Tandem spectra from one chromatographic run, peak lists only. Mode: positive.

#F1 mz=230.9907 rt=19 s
102.0557:64 116.0733:15 127.0342:21 130.0484:19 134.0440:12 142.0890:14 143.0849:13 168.0651:11 176.0394:18 212.0100:17 213.0494:11 229.0815:12 229.1534:51 230.9924:100

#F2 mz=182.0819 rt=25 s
91.0560:10 95.0488:7 97.9709:14 119.0494:31 123.0437:32 135.1372:9 136.0760:100 137.0802:11 141.9595:8 147.0397:7 158.9946:7 159.9715:30 165.0567:87 182.0823:71

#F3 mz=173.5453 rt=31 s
104.8999:4 116.9301:4 119.0136:7 126.0273:4 128.0228:6 137.0286:15 142.9997:8 152.0406:6 153.0283:9 157.0369:6 161.0133:5 162.0359:15 170.0379:4 171.0428:100

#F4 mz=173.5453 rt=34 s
84.0825:3 98.9767:4 99.0892:3 119.0188:5 132.0299:4 139.0358:6 148.0359:3 150.0146:11 151.0247:5 156.9658:4 161.0162:4 162.0405:36 164.0294:5 171.0430:100

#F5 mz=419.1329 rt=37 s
121.0293:20 145.0511:73 171.0108:19 203.0235:38 234.9858:27 260.0594:18 263.0425:19 286.0881:100 323.0635:35 337.6931:22 339.0353:23 365.0756:18 409.0987:37 419.1326:19

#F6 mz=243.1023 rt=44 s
80.9917:8 102.9718:6 131.0486:10 135.0787:5 169.0632:5 173.0573:9 175.0421:14 185.0595:5 187.0432:10 189.0555:43 201.0571:10 213.0549:10 241.1609:8 243.1042:100

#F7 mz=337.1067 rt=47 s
121.0278:11 139.0352:18 146.0574:12 147.0899:11 160.0616:16 205.1058:10 251.8938:13 255.0392:10 274.9646:11 286.8943:14 291.1099:14 296.8991:12 312.9189:16 337.1079:100

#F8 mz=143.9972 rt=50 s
75.9509:68 99.0363:71 117.9869:68 121.9689:82 122.0203:71 129.0725:89 133.9829:100 139.0195:96 143.9975:71

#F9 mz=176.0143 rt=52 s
98.0142:46 129.0403:27 132.0016:34 145.0294:20 150.0167:47 152.0244:29 156.9597:100 157.9642:36 158.0036:59 165.0382:47 167.0329:53 170.9722:46 176.0118:23

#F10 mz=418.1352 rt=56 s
108.0798:13 124.0584:7 134.0573:9 151.0395:8 152.0704:21 176.0321:7 185.0408:10 210.9635:7 259.0922:7 303.0944:7 332.1320:10 357.1411:9 400.1188:13 418.1393:100

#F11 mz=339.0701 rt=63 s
121.0299:7 138.0287:7 191.0623:9 193.0223:9 198.9660:7 213.0332:6 233.0373:7 282.0849:9 304.8979:7 306.1110:7 329.0421:6 330.2084:7 337.1062:100 339.0749:59

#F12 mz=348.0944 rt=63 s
121.0293:100 121.0682:10 122.0335:20 123.0319:14 209.0833:9 224.0414:6 259.0997:8 263.0188:15 290.0648:7 299.0616:6 311.0738:6 331.0675:7 334.9873:7 341.0347:7

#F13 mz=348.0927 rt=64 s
85.0258:6 98.9880:7 120.0412:6 121.0284:100 135.1177:6 151.0439:6 167.0715:6 203.0511:8 250.0234:6 260.9173:6 287.1313:9 313.0675:9 321.8726:6 345.1813:5

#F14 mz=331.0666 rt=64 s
120.0436:16 121.0286:100 122.0298:7 137.0281:6 144.0516:5 149.0199:4 149.0605:8 155.0368:14 199.0241:5 233.9965:4 309.0558:4 313.0586:6 314.7625:4 315.0803:4

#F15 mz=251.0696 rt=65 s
124.9286:11 146.0591:11 147.0057:8 149.0586:8 178.1030:11 189.0178:10 190.0364:13 195.9505:10 209.0762:8 230.0406:12 234.9504:13 236.9473:11 247.0209:13 251.0714:100

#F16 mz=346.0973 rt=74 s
116.0703:6 122.0273:18 147.0426:34 158.9755:7 183.0642:12 185.0644:6 208.9734:8 212.0325:7 219.0164:9 225.0771:100 231.0966:6 242.1369:7 243.1717:7 262.1904:7

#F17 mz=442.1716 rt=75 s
121.0632:29 122.0678:5 147.0445:17 152.1065:11 195.0294:4 221.0768:5 235.0858:8 236.0886:5 257.0342:11 280.1215:41 281.1101:5 285.1299:4 440.1689:7 442.1722:100

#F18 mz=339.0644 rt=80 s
81.0695:5 106.9860:8 119.0498:7 147.0453:73 176.0719:6 199.0733:7 204.0546:10 210.0116:12 261.1162:6 274.1018:5 302.0796:6 333.0507:7 337.0529:100 339.0654:54

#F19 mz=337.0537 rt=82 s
85.0239:2 105.0328:7 106.0374:1 122.0254:1 147.0442:23 158.0605:2 176.0707:6 177.0583:1 180.0651:1 187.0027:1 215.0143:1 243.9798:1 335.0952:2 337.0535:100

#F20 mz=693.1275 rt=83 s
119.0515:2 147.0439:48 148.0492:6 169.0258:8 233.0263:28 336.1093:3 337.0526:40 338.0562:6 376.0630:3 379.0636:100 380.0669:13 381.0699:3 441.0142:2 533.5871:3

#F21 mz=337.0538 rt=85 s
119.0447:2 145.0831:6 147.0444:28 163.0985:2 167.1143:2 176.0726:2 191.0435:2 207.0365:2 232.0624:2 245.0999:2 319.0589:3 328.1021:3 335.0799:2 337.0523:100

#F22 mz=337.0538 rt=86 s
89.0812:5 105.0010:5 105.0412:7 141.1300:5 145.0839:4 147.0423:19 217.0597:4 229.0937:4 233.2926:5 255.0656:4 273.0665:6 276.0429:5 320.1198:4 337.0544:100

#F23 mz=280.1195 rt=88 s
131.0581:7 136.0625:19 162.0376:5 177.0166:6 177.0572:8 193.1104:7 205.0688:6 220.0579:29 221.0708:14 234.0815:9 235.0878:12 248.0606:5 258.0546:5 280.1209:100

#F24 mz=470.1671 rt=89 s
85.0275:9 162.0560:75 163.0596:11 177.0562:11 188.0394:12 220.0925:14 229.0820:12 288.0532:6 324.1100:26 325.1106:8 467.1885:100 468.1084:12 468.1529:10 468.1935:44

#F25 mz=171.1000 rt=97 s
88.9828:9 129.9918:8 130.0123:14 130.1183:5 132.0031:5 135.9804:9 148.0190:26 152.0276:9 152.1064:7 166.9806:4 171.1013:100

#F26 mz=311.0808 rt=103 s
76.0444:11 85.0281:29 103.0384:10 105.0321:60 147.0638:27 150.0587:11 223.9977:10 237.0296:23 243.0870:15 266.0681:11 279.0623:100 302.0707:11 308.0381:14 309.1351:23

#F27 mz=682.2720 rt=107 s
85.0274:5 121.0635:11 147.0426:8 152.1071:17 159.1017:4 175.0405:22 177.0510:4 207.0657:88 208.0693:10 351.1083:5 369.1207:6 520.2177:16 521.2318:5 682.2703:100

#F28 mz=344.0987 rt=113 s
81.0292:6 134.0595:100 135.0642:14 147.0416:6 181.0508:7 181.0864:10 201.0082:7 212.0764:5 234.0435:6 265.0810:6 279.0734:8 318.1251:6 322.0713:6 342.0625:7

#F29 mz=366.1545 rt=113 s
79.9136:14 102.0540:22 142.0898:11 147.0419:11 160.0978:16 175.0394:67 203.0728:27 207.0648:22 217.0789:17 245.0832:82 321.1591:12 346.2580:27 364.2711:21 366.1528:100

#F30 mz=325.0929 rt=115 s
91.0542:100 92.0566:9 119.0487:5 133.0517:7 133.1048:3 137.0621:10 145.0271:7 161.0401:4 177.0567:51 211.0752:5 239.0714:5 260.0625:4 271.0906:4 279.1071:5

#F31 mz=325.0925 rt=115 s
91.0533:100 92.0557:6 101.0233:6 134.0615:15 137.0606:7 161.0484:8 163.0620:6 177.0542:29 189.1363:6 219.1062:7 241.0529:7 263.0112:6 323.1455:6 325.0920:11

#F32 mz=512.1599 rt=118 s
159.0443:3 175.0403:10 187.0396:4 201.0571:2 229.0867:100 230.0897:17 231.0926:3 281.0774:2 391.1406:18 392.1424:5 512.1580:3

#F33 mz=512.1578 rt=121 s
127.0415:7 177.0578:11 189.0895:13 207.1042:7 209.0829:12 228.0725:7 229.0869:100 230.0872:11 281.0759:18 299.0934:11 361.1558:7 371.1462:7 391.1316:13 509.1718:7

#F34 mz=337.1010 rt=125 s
114.9566:8 161.0985:10 203.1075:9 207.0693:13 219.0189:8 225.0601:9 261.7979:10 276.9188:8 276.9952:9 296.0776:13 299.0795:9 300.1355:9 318.1325:9 337.1028:100

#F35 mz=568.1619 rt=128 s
145.0499:11 179.0475:41 191.0323:26 203.0338:29 219.0654:100 220.0700:17 229.0866:11 233.0629:16 261.0756:14 308.0902:62 337.1077:19 439.1129:19 493.1273:11 568.1654:63

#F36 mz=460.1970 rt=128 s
121.0654:16 137.0551:8 147.0450:76 148.0497:10 152.1082:22 161.1351:10 185.0986:10 235.0757:8 291.0863:10 416.2037:10 425.0683:8 457.2413:34 458.2491:19 460.1982:100

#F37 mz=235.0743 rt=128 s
85.0309:30 127.0345:13 129.0549:14 147.0634:14 158.9966:16 171.0493:33 175.0406:15 177.0066:19 186.1072:17 197.0502:25 203.0696:36 219.0213:15 230.0956:23 235.0739:100

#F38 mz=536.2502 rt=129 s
121.0279:33 121.0646:34 152.1069:45 153.1096:15 207.0659:26 223.0963:93 224.1032:13 259.0951:22 299.0930:11 367.1389:15 385.1542:14 533.3115:15 534.1932:25 536.2477:100

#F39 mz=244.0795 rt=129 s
131.0487:14 145.0701:12 173.0628:13 175.0414:31 187.0350:36 189.0551:100 190.0527:26 195.1423:11 201.0578:13 202.0584:11 203.0710:79 204.0774:11 205.0732:11 233.0560:14

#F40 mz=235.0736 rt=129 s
85.0310:23 127.0324:30 158.9963:11 171.0529:36 175.0397:21 177.0121:12 186.1069:44 187.0282:16 203.0698:100 204.0737:12 211.0769:16 229.0861:12 230.0952:49 235.0742:31

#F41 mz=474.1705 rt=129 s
126.0225:16 127.0325:29 167.0724:10 185.0984:95 186.1055:37 203.0704:32 229.0831:8 245.0854:6 245.1181:7 335.1516:9 430.1813:100 431.1804:17 472.1606:6 474.1700:80

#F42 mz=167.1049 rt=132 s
84.9599:22 125.9891:16 143.9948:26 145.0271:10 153.0035:5 161.9800:6 162.0108:32 165.0508:8 167.1042:100

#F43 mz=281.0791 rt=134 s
121.0261:21 121.0974:16 128.0240:15 178.0432:21 201.0606:16 207.1432:19 215.0896:16 221.7661:16 261.1057:17 261.9879:20 263.0985:16 271.0925:18 279.2003:25 281.0813:100

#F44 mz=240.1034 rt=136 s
105.0149:16 105.0335:100 118.0645:15 123.0642:10 131.0465:12 147.0419:12 173.0950:11 185.0832:11 187.0457:10 214.8163:10 219.0203:13 222.0904:13 231.0935:39 240.1019:69

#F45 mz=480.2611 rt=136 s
81.0715:5 121.0652:28 149.0956:25 152.1075:18 175.0755:6 207.0667:6 251.0753:18 269.0802:6 283.1286:6 293.1332:6 311.1496:7 354.0991:5 462.2424:5 480.2585:100

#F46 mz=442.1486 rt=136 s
163.0575:4 175.0386:5 203.0519:13 233.1180:3 245.1151:4 265.1484:3 321.0955:100 322.0974:9 323.1050:4 361.0677:3 368.0964:3 421.1448:3 439.2335:42 440.2337:21

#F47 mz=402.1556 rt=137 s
105.0344:42 106.0531:3 118.0663:3 119.0491:8 121.0658:3 160.1258:3 224.1091:3 238.1881:3 240.1018:100 241.1096:11 242.1115:6 295.0956:3 339.1269:3 383.1494:3

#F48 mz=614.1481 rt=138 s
145.0297:31 175.0388:54 177.0558:71 205.0512:100 207.0673:96 208.0672:31 229.0484:48 229.0863:42 233.0265:40 340.0638:48 409.0775:45 410.1059:61 439.0852:40 614.1538:58

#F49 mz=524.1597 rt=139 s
105.0333:27 118.0636:9 145.0502:3 147.0468:4 175.0366:3 177.0553:4 207.0626:5 222.0949:5 240.1022:100 241.1062:18 242.1183:3 245.0845:3 402.1591:18 403.1487:5

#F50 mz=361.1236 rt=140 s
85.0302:10 105.0343:79 111.0654:7 147.0418:12 150.0371:10 161.1346:20 163.0777:6 222.0596:7 240.1021:100 241.1093:17 253.0472:6 278.1049:5 345.1058:6 351.1501:6

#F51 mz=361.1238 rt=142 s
105.0330:43 121.0311:7 161.1318:7 163.0734:5 175.0403:6 222.0614:8 222.0956:13 224.0387:5 224.1114:7 240.0624:11 240.1037:100 241.0438:5 241.1040:10 260.0301:5

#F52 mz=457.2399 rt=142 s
131.0858:5 159.1202:5 191.0743:6 219.1036:7 227.0302:16 229.0872:19 249.1080:5 275.0946:9 293.1046:35 418.1351:7 431.1726:5 455.1648:5 455.2290:9 457.2464:100

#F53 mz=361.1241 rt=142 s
105.0321:45 120.0783:9 121.1223:7 137.0056:14 189.0603:6 202.0968:6 222.0593:14 223.0561:6 224.0360:14 224.1098:22 240.1027:100 242.1115:8 319.9648:6 359.1238:7

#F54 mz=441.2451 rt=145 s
116.0628:3 145.0477:5 175.0405:5 203.0532:19 218.0797:9 229.0821:4 293.0863:4 321.0567:4 321.0967:33 362.1302:4 432.5055:5 433.0741:4 439.2340:23 441.2466:100

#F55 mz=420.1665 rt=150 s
105.0327:38 106.0361:4 118.0661:3 121.0264:3 135.0445:3 175.0407:3 176.0484:3 188.0729:10 222.0916:5 240.1021:100 241.1063:10 242.1200:11 260.1336:3 398.0810:3

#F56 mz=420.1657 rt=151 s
105.0337:67 106.0358:12 122.0558:6 147.0446:6 147.1158:5 164.0468:5 173.0955:5 219.0960:6 222.0900:10 240.1048:100 241.1031:13 261.0776:6 361.0839:6 417.6584:5

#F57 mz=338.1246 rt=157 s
85.0275:10 105.0686:15 122.0958:43 177.0120:11 195.0864:10 206.1179:37 207.0259:12 223.1300:11 225.0871:11 233.1167:11 234.1120:100 235.1128:23 314.8150:12 325.0787:13

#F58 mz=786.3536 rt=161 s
121.0655:19 147.0479:7 152.1078:20 161.0946:14 207.0652:8 224.1084:9 476.6849:10 682.3072:11 683.3090:8 700.3182:25 701.3265:9 783.2584:9 784.2988:8 786.3532:100

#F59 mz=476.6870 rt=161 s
130.0661:12 380.1551:3 381.6601:3 388.1721:3 402.1629:4 431.1903:5 436.1778:5 436.6802:4 444.6903:39 445.1915:21 445.6923:6 469.6956:4 470.1964:5 476.6898:100

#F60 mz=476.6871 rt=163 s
130.0636:13 151.0401:6 170.0598:6 229.0827:4 402.1620:7 402.6638:6 435.6836:4 436.1725:10 444.6875:46 445.1906:28 445.6889:9 446.6950:5 469.6986:6 476.6884:100

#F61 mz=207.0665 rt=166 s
92.0589:7 119.0490:22 125.9938:9 134.9753:8 144.0001:10 147.0443:25 157.0400:9 161.0547:7 166.9286:7 175.0468:20 184.9703:7 197.0768:7 198.0698:8 207.0677:100

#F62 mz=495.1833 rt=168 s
147.0417:4 175.0401:7 207.0663:28 208.0711:4 219.0180:6 237.0305:5 331.0997:4 349.1249:3 383.1050:5 409.1118:37 410.1154:6 492.1790:5 492.6749:5 495.1814:100

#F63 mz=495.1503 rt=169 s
175.0369:4 207.0657:27 208.0701:7 229.0891:14 230.0931:5 237.0289:4 265.0841:4 349.0916:5 349.1302:6 367.1030:5 409.1117:65 410.1186:5 411.1143:4 495.1535:100

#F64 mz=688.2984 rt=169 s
121.0651:10 152.1085:20 177.0510:3 185.0978:8 195.0869:4 207.0667:10 213.0929:85 214.0953:15 215.1022:4 357.1323:6 375.1465:11 447.1686:4 526.2464:3 688.2977:100

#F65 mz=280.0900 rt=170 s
85.0312:11 97.0288:11 129.0768:6 159.0435:11 161.0119:9 183.1216:8 193.0830:8 216.0708:10 237.0271:25 254.0563:9 256.1740:8 269.0745:9 272.0567:19 280.0907:100

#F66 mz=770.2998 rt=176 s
175.0421:5 177.0638:4 190.0850:5 207.0679:11 213.0923:8 234.1135:100 235.1172:13 247.0979:4 396.1651:19 407.1206:4 608.2487:9 609.2589:4 767.2599:5 770.2999:59

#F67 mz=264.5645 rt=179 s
98.9744:12 105.0335:100 158.9966:16 161.1288:14 177.0079:23 184.9648:11 191.0220:22 195.0181:11 220.9947:11 224.1093:44 225.1120:14 242.0786:23 244.9937:10 263.0072:37

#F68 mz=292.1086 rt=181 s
143.0804:11 157.0822:19 189.0571:12 203.0706:8 219.0214:8 221.0318:15 245.9959:11 251.0690:36 256.1094:10 269.0518:9 269.0799:14 273.0601:11 288.1054:9 292.1084:100

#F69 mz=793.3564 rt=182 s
127.0400:7 183.1493:14 205.0884:6 207.0643:17 211.1439:7 214.0547:11 234.1168:10 249.0916:10 312.1885:9 510.2401:6 566.1808:7 583.2168:10 729.3516:6 793.3560:100

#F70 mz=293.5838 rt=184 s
105.0342:91 158.9981:13 175.0294:15 177.0083:26 185.0431:15 200.0463:15 201.0074:24 207.0557:14 219.0159:16 224.1081:100 225.1115:14 235.0465:15 251.0673:34 261.0238:18

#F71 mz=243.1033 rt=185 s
120.0802:20 128.0624:24 131.0473:18 155.0908:7 159.0406:15 175.0341:13 187.0365:11 189.0537:42 196.0138:8 198.0636:7 201.0530:15 229.0895:20 240.1003:12 243.1035:100

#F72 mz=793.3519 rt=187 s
151.0383:6 175.0367:8 177.0582:14 187.1095:6 207.0653:19 249.0883:7 373.1633:7 501.2054:7 583.2237:6 584.2203:7 729.3624:9 776.3447:7 777.3231:7 793.3505:100

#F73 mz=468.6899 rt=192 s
130.0651:13 271.0484:2 289.0580:4 304.0821:8 305.0830:3 413.1747:2 454.6936:3 455.1950:2 459.6884:2 460.1768:5 460.6885:4 461.7016:2 466.1348:6 468.6910:100

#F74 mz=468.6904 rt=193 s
130.0653:16 131.0694:3 170.0639:3 304.0804:6 395.6519:3 405.1565:3 419.1748:3 446.6732:3 454.6960:7 459.6886:3 460.1818:7 466.1343:6 467.1899:4 468.6910:100

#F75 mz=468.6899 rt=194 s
130.0677:25 147.0445:7 177.0582:8 203.1740:9 312.0972:7 353.0974:8 422.1460:8 454.7070:8 460.1742:10 460.7054:7 466.1414:39 467.1407:7 467.1815:7 468.6911:100

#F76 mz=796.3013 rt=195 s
105.0339:16 127.0379:7 175.0385:10 201.1618:6 207.0662:32 224.1076:100 225.1092:13 229.0870:8 242.1184:43 243.1255:10 656.2183:10 692.2703:8 693.2675:10 796.3054:8

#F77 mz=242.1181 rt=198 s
105.0322:30 106.0369:20 107.0402:18 113.0546:24 121.0644:46 122.0737:17 131.0528:20 135.0670:18 144.0652:18 159.0433:35 189.0551:89 201.0583:18 221.0079:17 242.1220:100

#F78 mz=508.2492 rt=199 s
86.0933:9 110.0699:7 130.0667:14 159.0893:7 235.1179:10 251.0661:10 281.0893:9 282.0847:8 289.0508:9 299.0898:8 324.1454:7 451.7084:6 499.2654:8 508.2490:100

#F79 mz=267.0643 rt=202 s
134.9424:11 154.9915:6 171.0770:7 189.0564:15 201.1006:9 209.0863:8 216.9967:7 227.0408:12 233.0990:9 235.1742:8 244.9777:12 247.0895:9 252.8807:11 267.0660:100

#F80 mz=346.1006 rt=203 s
119.0450:25 175.0382:39 181.0213:12 207.0657:74 216.0261:14 231.0436:28 239.0651:19 243.1755:14 259.0441:16 282.1091:19 314.1235:15 323.0774:19 341.0930:14 346.1006:100

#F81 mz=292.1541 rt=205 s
144.0843:53 172.0779:58 202.0874:90 226.0851:46 251.0651:59 252.0681:24 256.1367:35 257.1389:35 269.0776:36 272.1171:53 274.1462:100 280.1091:29 281.1073:30 292.1579:58

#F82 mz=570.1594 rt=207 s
147.0455:32 177.0344:39 180.0482:20 199.0682:15 203.0754:16 226.0554:22 227.0577:11 294.1200:12 306.0788:15 404.0902:100 405.0956:23 552.1582:46 553.1546:21 570.1586:12

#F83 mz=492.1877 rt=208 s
161.0560:3 177.0574:4 188.0716:85 189.0716:8 202.0883:3 207.0644:4 225.0923:4 239.8879:3 244.0841:4 244.1346:100 245.1390:18 415.1390:4 473.1728:3 489.8399:3

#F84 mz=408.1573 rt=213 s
200.7959:4 245.0678:4 278.1172:5 309.0115:4 359.6555:5 379.1564:5 385.1537:4 386.1464:16 390.1535:4 394.1555:4 399.1555:8 399.6540:8 406.1785:5 408.1589:100

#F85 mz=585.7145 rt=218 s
207.0656:11 224.1075:9 291.1213:6 291.1786:6 339.0741:6 340.6577:9 354.6584:7 355.6694:7 376.6690:100 377.1726:62 377.6724:28 441.0820:6 457.0800:7 583.1946:7

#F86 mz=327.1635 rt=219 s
151.1137:16 160.9779:12 168.0563:13 217.0445:16 231.0667:12 239.0711:30 241.0511:14 255.0632:15 271.0949:17 297.1115:14 312.9973:12 325.1123:16 325.2094:12 327.1603:100

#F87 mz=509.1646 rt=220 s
213.1040:14 245.0836:100 251.0689:24 278.9818:12 280.1263:13 281.0800:21 282.0872:22 289.0454:18 360.1997:13 369.1167:17 445.0193:13 493.1370:34 498.4930:13 507.2295:13

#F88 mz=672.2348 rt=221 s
413.1986:12 419.1743:12 439.1768:12 457.1849:22 499.2004:12 525.1797:16 543.1877:13 545.2028:16 546.2159:13 603.2120:12 621.2235:12 631.2025:16 649.2191:100 650.2233:15

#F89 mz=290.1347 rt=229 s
130.0664:82 131.0702:24 132.0420:16 134.0725:13 159.0030:14 194.0314:16 198.0302:15 198.0849:18 203.0706:27 228.0658:14 233.1056:70 245.0843:100 273.0663:64 288.0910:43

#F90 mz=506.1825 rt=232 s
203.0722:16 203.1785:7 212.0480:7 227.0676:6 245.0819:100 246.0852:11 247.0905:3 259.0956:8 261.1076:5 262.1057:5 263.0891:5 267.0639:19 281.0792:3 345.1341:4

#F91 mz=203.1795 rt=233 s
95.0761:9 119.0813:12 131.0497:9 132.9748:9 133.0708:10 148.0326:7 149.0876:11 171.0265:7 175.1479:9 178.0478:8 181.0427:8 187.0439:7 192.0681:7 203.1816:100

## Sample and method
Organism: Citrus sinensis
MS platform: maXis 4G
Preparation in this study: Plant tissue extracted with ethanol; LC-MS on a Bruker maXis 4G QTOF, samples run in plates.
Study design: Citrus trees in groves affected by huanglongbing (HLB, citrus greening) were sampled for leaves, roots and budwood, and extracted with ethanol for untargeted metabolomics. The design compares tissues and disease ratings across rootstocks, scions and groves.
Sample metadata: strain: Parson Brown; genotype: rootstock: Sour Orange; health: Non-Survivor; hlb disease rating: 3; material: Roots
Study: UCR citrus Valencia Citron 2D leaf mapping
